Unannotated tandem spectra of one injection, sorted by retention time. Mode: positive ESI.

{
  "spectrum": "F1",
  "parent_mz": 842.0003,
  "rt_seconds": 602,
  "mz": [535.471, 184.072, 547.481, 549.480, 575.500, 824.024, 509.449, 521.451, 507.435, 547.453],
  "int": [100, 90, 63, 41, 32, 31, 29, 29, 28, 24]
}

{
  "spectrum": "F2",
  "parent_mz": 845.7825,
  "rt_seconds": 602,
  "mz": [574.488, 573.485, 548.474, 828.713, 547.471, 572.475, 550.490, 600.506, 546.459, 549.486],
  "int": [100, 72, 69, 53, 48, 45, 44, 31, 27, 26]
}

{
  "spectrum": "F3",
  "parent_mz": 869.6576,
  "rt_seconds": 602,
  "mz": [524.473, 523.470, 624.505, 596.473, 852.708, 595.469, 623.502, 548.475, 522.454, 849.691],
  "int": [100, 73, 36, 34, 31, 18, 12, 12, 10, 10]
}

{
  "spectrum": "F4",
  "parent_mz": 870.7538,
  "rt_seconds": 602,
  "mz": [573.483, 599.498, 853.720, 870.746, 575.498, 571.469, 597.485, 835.713, 601.513, 261.223],
  "int": [100, 98, 95, 74, 59, 58, 25, 21, 17, 12]
}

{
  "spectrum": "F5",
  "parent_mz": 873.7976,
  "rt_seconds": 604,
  "mz": [856.736, 576.499, 184.074, 575.493, 601.509, 574.488, 602.513, 600.501, 573.479, 577.508],
  "int": [100, 91, 90, 87, 70, 68, 67, 49, 39, 37]
}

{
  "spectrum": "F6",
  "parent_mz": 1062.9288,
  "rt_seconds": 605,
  "mz": [1044.911, 1062.919, 618.615, 264.268, 600.608],
  "int": [100, 53, 15, 5, 5]
}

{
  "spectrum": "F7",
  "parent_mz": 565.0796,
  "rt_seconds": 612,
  "mz": [371.055, 195.037, 329.008, 565.081, 310.997, 268.949, 116.969, 353.042],
  "int": [100, 26, 14, 8, 5, 3, 3, 3]
}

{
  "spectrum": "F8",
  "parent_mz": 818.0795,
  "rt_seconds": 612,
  "mz": [184.075, 547.472, 185.074, 186.065, 186.079, 281.064],
  "int": [100, 34, 13, 5, 5, 4]
}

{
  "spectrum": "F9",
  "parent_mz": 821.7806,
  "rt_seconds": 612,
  "mz": [550.489, 548.474, 549.486, 576.506, 547.472, 522.460, 575.503, 524.476, 521.457, 523.471],
  "int": [100, 84, 66, 57, 50, 36, 26, 25, 22, 15]
}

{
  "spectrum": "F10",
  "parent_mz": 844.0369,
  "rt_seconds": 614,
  "mz": [184.073, 572.479, 573.488, 659.603, 826.679, 544.554, 313.274, 185.071, 86.096, 124.998],
  "int": [100, 10, 10, 9, 7, 5, 4, 3, 3, 3]
}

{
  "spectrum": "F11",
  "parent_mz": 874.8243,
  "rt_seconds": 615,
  "mz": [575.492, 603.522, 577.506, 576.502, 602.519, 574.488, 857.745, 601.510, 600.504, 573.486],
  "int": [100, 93, 93, 93, 86, 86, 72, 66, 39, 37]
}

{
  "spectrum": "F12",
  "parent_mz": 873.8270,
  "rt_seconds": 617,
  "mz": [576.500, 574.486, 602.516, 856.738, 600.502, 575.497, 573.483, 601.514, 599.499, 578.518],
  "int": [100, 93, 92, 86, 79, 79, 70, 65, 53, 41]
}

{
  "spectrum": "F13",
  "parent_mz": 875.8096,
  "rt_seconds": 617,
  "mz": [576.501, 577.509, 578.513, 575.495, 602.517, 858.751, 603.524, 601.510, 604.528, 574.488],
  "int": [100, 94, 84, 79, 76, 67, 58, 56, 49, 39]
}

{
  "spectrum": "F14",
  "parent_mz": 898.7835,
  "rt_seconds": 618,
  "mz": [601.511, 599.496, 881.748, 898.774, 603.526, 863.741, 627.530, 575.499, 263.237, 339.289],
  "int": [100, 98, 96, 69, 42, 19, 17, 17, 12, 11]
}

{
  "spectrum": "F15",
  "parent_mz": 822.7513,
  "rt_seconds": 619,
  "mz": [549.483, 551.499, 577.515, 523.469, 822.746, 805.723, 239.237, 820.109],
  "int": [100, 65, 55, 49, 47, 4, 4, 3]
}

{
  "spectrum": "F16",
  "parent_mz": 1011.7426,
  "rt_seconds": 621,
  "mz": [195.036, 853.720, 929.745, 817.651, 953.748, 904.737, 817.697, 116.968, 967.720, 827.705],
  "int": [100, 88, 82, 24, 19, 13, 10, 7, 6, 6]
}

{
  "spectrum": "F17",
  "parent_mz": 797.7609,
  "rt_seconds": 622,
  "mz": [524.474, 552.505, 523.470, 551.501],
  "int": [100, 55, 54, 24]
}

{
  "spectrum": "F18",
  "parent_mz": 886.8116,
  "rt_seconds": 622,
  "mz": [589.516, 587.502, 601.516, 869.757, 615.532, 599.502, 573.486, 603.532, 575.499, 591.531],
  "int": [100, 99, 96, 31, 19, 16, 15, 7, 6, 5]
}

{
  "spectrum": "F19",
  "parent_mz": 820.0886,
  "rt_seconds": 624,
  "mz": [521.456, 547.481, 549.471, 549.498, 547.462, 184.067, 547.448, 184.086, 575.528, 165.162],
  "int": [100, 70, 56, 56, 42, 35, 19, 11, 10, 5]
}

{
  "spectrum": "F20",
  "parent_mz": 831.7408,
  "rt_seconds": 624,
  "mz": [831.735, 575.500, 549.485, 577.519, 827.705, 551.499, 690.653, 603.534, 690.621, 813.727],
  "int": [100, 27, 20, 19, 5, 4, 4, 3, 2, 2]
}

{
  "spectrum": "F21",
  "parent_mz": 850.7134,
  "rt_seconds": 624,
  "mz": [577.507, 576.503, 550.488, 579.521, 551.492, 578.519, 575.501, 549.485, 552.504, 553.509],
  "int": [100, 91, 77, 77, 77, 73, 38, 35, 21, 20]
}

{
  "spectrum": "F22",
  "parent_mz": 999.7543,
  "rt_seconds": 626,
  "mz": [195.035, 999.752, 939.745, 116.967, 603.529, 900.731],
  "int": [100, 72, 8, 4, 3, 3]
}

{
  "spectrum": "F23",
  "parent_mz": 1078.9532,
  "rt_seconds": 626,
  "mz": [195.036, 1060.943, 1078.948, 632.630, 196.040, 116.967, 614.623, 264.269],
  "int": [100, 84, 54, 15, 10, 6, 5, 5]
}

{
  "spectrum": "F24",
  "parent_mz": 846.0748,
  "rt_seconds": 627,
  "mz": [184.074, 661.606, 575.505, 185.075, 573.474, 548.474, 842.968, 547.484, 125.000, 549.499],
  "int": [100, 23, 16, 10, 8, 8, 6, 5, 5, 4]
}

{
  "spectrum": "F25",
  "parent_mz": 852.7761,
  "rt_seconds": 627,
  "mz": [852.780, 578.511, 579.517, 577.510, 552.497, 580.528, 553.504, 551.492, 581.531, 576.507],
  "int": [100, 29, 21, 16, 12, 10, 9, 9, 7, 5]
}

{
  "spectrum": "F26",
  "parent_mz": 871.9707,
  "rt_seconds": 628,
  "mz": [184.074, 185.077, 574.488, 600.511, 854.714, 813.715, 575.506, 551.508, 813.659],
  "int": [100, 11, 7, 5, 5, 4, 4, 4, 3]
}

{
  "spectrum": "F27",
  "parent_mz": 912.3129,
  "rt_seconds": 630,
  "mz": [912.310, 608.858, 609.864, 607.853, 610.871, 611.879, 603.523, 601.509, 612.885, 591.531],
  "int": [100, 25, 22, 21, 16, 12, 8, 8, 5, 3]
}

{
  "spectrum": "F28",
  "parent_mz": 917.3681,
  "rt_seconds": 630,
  "mz": [612.884, 613.891, 611.877, 614.892],
  "int": [100, 61, 9, 6]
}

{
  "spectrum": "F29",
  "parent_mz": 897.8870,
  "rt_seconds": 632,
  "mz": [589.515, 603.535, 601.516, 575.502, 591.531, 617.550, 615.536, 600.508, 184.075, 598.487],
  "int": [100, 78, 64, 56, 55, 34, 26, 18, 15, 14]
}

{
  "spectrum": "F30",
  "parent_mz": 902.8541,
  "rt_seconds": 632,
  "mz": [603.524, 602.520, 605.540, 604.537, 601.517, 885.780, 629.541, 867.771, 578.524, 579.525],
  "int": [100, 92, 63, 60, 44, 42, 8, 6, 6, 6]
}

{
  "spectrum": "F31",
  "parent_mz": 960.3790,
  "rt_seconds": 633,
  "mz": [960.378, 59.064, 88.077, 943.790, 602.510, 100.113, 872.710, 957.787, 873.707, 925.815],
  "int": [100, 7, 7, 7, 5, 5, 4, 3, 3, 3]
}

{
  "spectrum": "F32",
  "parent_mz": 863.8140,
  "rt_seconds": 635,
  "mz": [564.506, 590.521, 578.521, 563.503, 589.518, 576.506, 577.516, 604.538, 592.537, 575.501],
  "int": [100, 77, 58, 57, 39, 34, 33, 29, 29, 19]
}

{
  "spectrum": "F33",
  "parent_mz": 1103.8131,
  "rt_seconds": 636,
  "mz": [1103.815, 195.037, 909.769, 908.780, 907.779, 850.788, 881.768, 876.813, 1022.655, 116.969],
  "int": [100, 75, 58, 13, 6, 6, 5, 4, 4, 4]
}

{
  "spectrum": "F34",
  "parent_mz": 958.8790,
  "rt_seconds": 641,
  "mz": [958.873, 100.114, 900.737, 83.087, 955.796],
  "int": [100, 12, 1, 1, 1]
}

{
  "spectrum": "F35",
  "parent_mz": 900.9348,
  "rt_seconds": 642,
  "mz": [601.517, 603.532, 184.074, 883.771, 577.516, 579.534, 627.531, 599.502],
  "int": [100, 48, 29, 13, 8, 8, 6, 5]
}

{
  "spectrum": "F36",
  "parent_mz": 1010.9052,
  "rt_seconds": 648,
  "mz": [1010.905, 816.645, 100.113, 816.690, 640.497, 668.530, 642.513, 641.497, 894.672, 667.522],
  "int": [100, 6, 6, 4, 4, 3, 2, 1, 1, 1]
}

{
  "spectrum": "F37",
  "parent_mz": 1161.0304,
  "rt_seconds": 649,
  "mz": [1143.019, 1161.031, 630.617, 612.604, 524.274, 774.538],
  "int": [100, 69, 13, 4, 3, 3]
}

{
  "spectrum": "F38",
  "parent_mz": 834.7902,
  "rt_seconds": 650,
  "mz": [834.782, 561.520, 537.522, 563.537, 535.505, 575.501, 817.758, 549.486, 577.516, 589.547],
  "int": [100, 85, 71, 69, 44, 22, 15, 11, 10, 5]
}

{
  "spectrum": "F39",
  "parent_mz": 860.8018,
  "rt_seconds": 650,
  "mz": [860.796, 563.537, 561.521, 589.553, 587.537, 843.773, 601.516, 575.499, 675.627],
  "int": [100, 82, 58, 29, 24, 22, 11, 11, 5]
}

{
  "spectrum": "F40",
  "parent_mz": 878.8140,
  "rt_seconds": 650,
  "mz": [605.544, 577.514, 579.529, 878.808, 551.501, 861.785, 607.558, 875.994, 549.485, 265.253],
  "int": [100, 94, 80, 65, 25, 7, 7, 6, 5, 5]
}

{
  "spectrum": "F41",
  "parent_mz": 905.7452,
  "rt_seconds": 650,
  "mz": [606.549, 605.546, 604.535, 603.532, 632.567, 578.520, 577.517, 631.564, 888.805, 902.926],
  "int": [100, 84, 76, 58, 56, 53, 39, 32, 17, 6]
}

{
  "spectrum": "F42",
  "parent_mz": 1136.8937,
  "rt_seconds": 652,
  "mz": [1136.892, 502.289, 750.537, 624.628, 459.248, 652.657, 1119.013, 606.614, 634.647],
  "int": [100, 55, 38, 7, 5, 5, 5, 2, 2]
}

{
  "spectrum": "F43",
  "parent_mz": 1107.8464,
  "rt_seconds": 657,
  "mz": [1107.843, 195.036, 871.768, 259.065, 116.969],
  "int": [100, 43, 28, 8, 2]
}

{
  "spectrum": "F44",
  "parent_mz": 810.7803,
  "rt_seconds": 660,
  "mz": [537.523, 810.773, 551.503, 792.666, 751.525, 565.554, 793.762, 627.530, 630.623, 264.269],
  "int": [100, 48, 19, 14, 13, 11, 10, 9, 7, 4]
}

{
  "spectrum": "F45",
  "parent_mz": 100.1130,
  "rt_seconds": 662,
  "mz": [55.057, 83.088, 100.115, 53.041],
  "int": [100, 69, 50, 4]
}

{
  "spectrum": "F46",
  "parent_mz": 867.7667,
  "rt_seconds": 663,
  "mz": [580.537, 579.534],
  "int": [100, 51]
}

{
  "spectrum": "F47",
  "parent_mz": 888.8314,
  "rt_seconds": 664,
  "mz": [589.552, 591.567, 871.807, 617.581, 601.516, 603.532, 615.568, 703.654, 587.534, 561.519],
  "int": [100, 75, 22, 20, 12, 12, 8, 5, 4, 4]
}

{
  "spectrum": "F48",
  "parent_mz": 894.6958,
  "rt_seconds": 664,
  "mz": [894.687, 835.613, 711.623, 689.642, 621.571, 593.550, 146.982, 859.699, 579.519, 635.591],
  "int": [100, 10, 6, 2, 1, 1, 1, 1, 1, 1]
}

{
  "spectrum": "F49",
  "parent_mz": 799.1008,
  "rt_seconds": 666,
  "mz": [411.047, 217.018, 605.072, 799.099, 587.065, 393.036],
  "int": [100, 62, 35, 21, 6, 3]
}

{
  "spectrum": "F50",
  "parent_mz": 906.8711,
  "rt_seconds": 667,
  "mz": [605.549, 607.565, 633.580, 577.519, 579.531, 635.595, 549.486],
  "int": [100, 76, 58, 48, 9, 5, 4]
}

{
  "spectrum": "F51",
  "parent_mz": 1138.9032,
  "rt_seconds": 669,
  "mz": [1138.904, 502.289, 752.551, 459.247],
  "int": [100, 46, 30, 4]
}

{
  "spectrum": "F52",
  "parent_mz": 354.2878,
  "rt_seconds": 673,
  "mz": [354.284, 103.076, 175.133, 59.051, 163.132, 337.267, 337.249, 87.046, 232.984, 294.005],
  "int": [100, 44, 30, 10, 9, 6, 6, 5, 4, 4]
}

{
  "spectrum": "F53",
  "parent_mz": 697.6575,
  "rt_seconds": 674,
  "mz": [697.651, 59.063, 577.517, 582.538, 599.485, 309.129, 695.312, 133.086, 523.825, 312.257],
  "int": [100, 35, 25, 17, 14, 3, 3, 2, 2, 2]
}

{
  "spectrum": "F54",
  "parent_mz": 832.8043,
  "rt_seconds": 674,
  "mz": [832.802, 561.559, 535.543, 559.545, 533.526, 717.662, 815.797, 589.589, 647.591, 691.661],
  "int": [100, 40, 34, 30, 21, 6, 4, 4, 4, 3]
}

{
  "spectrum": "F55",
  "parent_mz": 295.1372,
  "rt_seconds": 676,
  "mz": [195.036, 237.083, 116.968, 134.979, 196.040, 295.136],
  "int": [100, 99, 58, 7, 4, 3]
}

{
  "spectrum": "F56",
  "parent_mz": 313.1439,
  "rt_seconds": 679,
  "mz": [149.023, 91.055, 205.086, 295.088, 105.029, 269.035, 295.236, 59.064, 226.987, 256.100],
  "int": [100, 98, 22, 20, 20, 17, 7, 7, 6, 6]
}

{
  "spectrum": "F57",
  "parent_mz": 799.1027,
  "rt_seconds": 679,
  "mz": [411.047, 217.018, 605.072, 799.096, 587.062, 393.036],
  "int": [100, 62, 32, 20, 3, 3]
}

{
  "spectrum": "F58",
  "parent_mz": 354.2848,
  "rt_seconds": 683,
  "mz": [354.285, 103.076, 175.132, 59.052, 337.251, 294.008, 87.046, 273.255, 232.983, 163.132],
  "int": [100, 49, 32, 10, 5, 5, 4, 4, 4, 4]
}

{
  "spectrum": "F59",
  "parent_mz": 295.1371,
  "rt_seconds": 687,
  "mz": [237.083, 195.036, 116.968, 134.979, 196.039, 295.137],
  "int": [100, 99, 59, 7, 4, 4]
}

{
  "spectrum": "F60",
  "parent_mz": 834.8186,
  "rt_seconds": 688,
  "mz": [834.828, 563.574, 561.560, 535.542, 575.572, 519.512, 747.488, 533.537, 589.591, 505.497],
  "int": [100, 48, 43, 32, 8, 7, 7, 5, 5, 5]
}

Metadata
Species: Mus musculus
Sample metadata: time: 36 weeks of age; strain: BL6 (C57BL/6J); genotype: wild type; method: QTOF positive mode; material: sciatic nerve; treatment: control diet
Study: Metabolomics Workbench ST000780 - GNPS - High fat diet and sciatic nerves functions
